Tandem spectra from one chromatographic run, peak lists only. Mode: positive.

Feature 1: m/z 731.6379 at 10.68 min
59.064,37; 107.971,3; 184.068,3; 184.078,17; 195.035,5; 221.139,5; 714.485,7; 731.647,100

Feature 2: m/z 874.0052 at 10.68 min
252.267,17; 551.524,7; 552.505,4; 552.525,5; 573.461,5; 573.493,7; 574.466,8; 574.490,30; 574.591,100; 575.475,8; 575.509,42; 576.504,72; 576.616,9; 577.516,16; 578.524,27; 578.548,7; 592.588,10; 599.475,4; 599.509,19; 600.476,6; 600.508,53; 600.576,3; 600.602,22; 601.510,11; 601.540,7; 602.516,9; 602.536,17; 602.619,5; 603.538,5; 688.568,4; 838.728,3; 838.769,3; 856.738,34; 856.824,18; 856.858,17; 856.897,5

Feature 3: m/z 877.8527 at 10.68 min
135.118,1; 239.238,3; 240.241,1; 247.242,2; 263.237,2; 265.253,7; 266.257,4; 313.274,3; 314.276,2; 339.289,3; 340.293,2; 552.502,2; 575.502,23; 576.505,37; 577.514,78; 578.517,100; 579.532,20; 580.096,3; 580.533,28; 602.600,2; 603.530,66; 604.534,88; 605.553,6; 606.548,12; 842.761,2; 860.775,18; 874.987,7

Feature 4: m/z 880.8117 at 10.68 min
265.252,1; 266.255,1; 549.486,1; 550.487,2; 551.492,2; 575.506,1; 576.506,2; 577.513,6; 578.515,16; 579.524,24; 580.528,29; 581.534,18; 582.545,2; 583.548,2; 603.529,3; 604.533,8; 605.538,14; 606.544,19; 607.549,13; 608.566,2; 609.570,1; 635.588,1; 863.787,2; 877.812,1; 880.813,100

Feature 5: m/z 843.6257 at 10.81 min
116.967,4; 195.036,100; 369.354,4; 546.494,1; 563.535,1; 580.564,2; 587.545,5; 589.561,1; 784.581,1; 785.548,2; 785.576,3; 785.604,2; 843.618,28

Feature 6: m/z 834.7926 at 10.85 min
184.074,10; 281.301,1; 313.268,1; 339.292,1; 345.213,2; 346.218,1; 355.081,1; 369.345,3; 370.345,1; 533.461,1; 533.495,2; 535.422,1; 535.508,26; 537.476,2; 537.521,64; 547.468,1; 549.495,10; 561.523,100; 563.538,46; 565.558,1; 575.503,24; 577.516,15; 589.524,1; 589.559,8; 591.542,2; 591.567,3; 605.554,2; 617.565,1; 647.634,1; 774.564,6; 774.589,9; 775.527,2; 799.684,1; 816.441,1; 817.739,10; 817.781,4

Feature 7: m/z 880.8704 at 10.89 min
239.238,2; 265.253,2; 266.257,2; 267.265,2; 551.502,29; 552.505,1; 553.513,2; 577.518,33; 578.521,83; 579.525,95; 580.536,74; 581.539,76; 605.550,30; 606.552,82; 607.556,100; 608.568,3; 609.571,4; 635.593,2; 863.794,6; 877.988,7

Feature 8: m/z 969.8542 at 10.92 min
59.063,2; 551.494,1; 552.531,1; 599.513,1; 600.502,2; 602.521,1; 605.522,1; 619.560,1; 620.561,1; 627.523,1; 646.570,1; 648.502,1; 648.594,1; 654.560,1; 667.555,1; 668.568,1; 669.583,1; 670.591,2; 671.589,1; 672.600,3; 674.623,1; 695.588,1; 884.767,24; 909.776,14; 910.784,1; 911.736,1; 911.792,9; 911.846,1; 934.818,1; 951.928,1; 952.843,4; 969.851,100

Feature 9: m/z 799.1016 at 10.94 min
184.072,4; 217.018,77; 383.370,7; 393.029,3; 411.048,100; 511.454,3; 518.839,5; 523.448,3; 524.474,8; 525.471,7; 587.062,19; 605.038,8; 605.075,33; 605.107,5; 799.105,28

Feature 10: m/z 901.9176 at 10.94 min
252.269,2; 339.294,3; 577.512,4; 577.537,4; 578.522,4; 580.533,4; 600.511,7; 600.607,4; 601.520,44; 602.521,100; 602.626,34; 603.531,12; 603.554,10; 604.540,51; 605.543,3; 618.586,3; 627.549,2; 628.530,7; 628.560,3; 866.760,3; 884.779,26; 884.872,6; 884.915,4; 898.920,3

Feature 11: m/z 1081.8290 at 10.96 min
116.968,6; 152.990,1; 195.037,100; 196.033,2; 369.353,21; 370.360,16; 371.348,2; 371.364,3; 371.378,3; 653.392,2; 923.787,3; 986.736,5; 1021.916,1; 1021.967,9; 1078.359,5

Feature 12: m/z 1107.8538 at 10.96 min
116.970,5; 195.037,64; 496.336,3; 938.585,2; 1107.861,100

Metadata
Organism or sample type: Homo sapiens
Sample: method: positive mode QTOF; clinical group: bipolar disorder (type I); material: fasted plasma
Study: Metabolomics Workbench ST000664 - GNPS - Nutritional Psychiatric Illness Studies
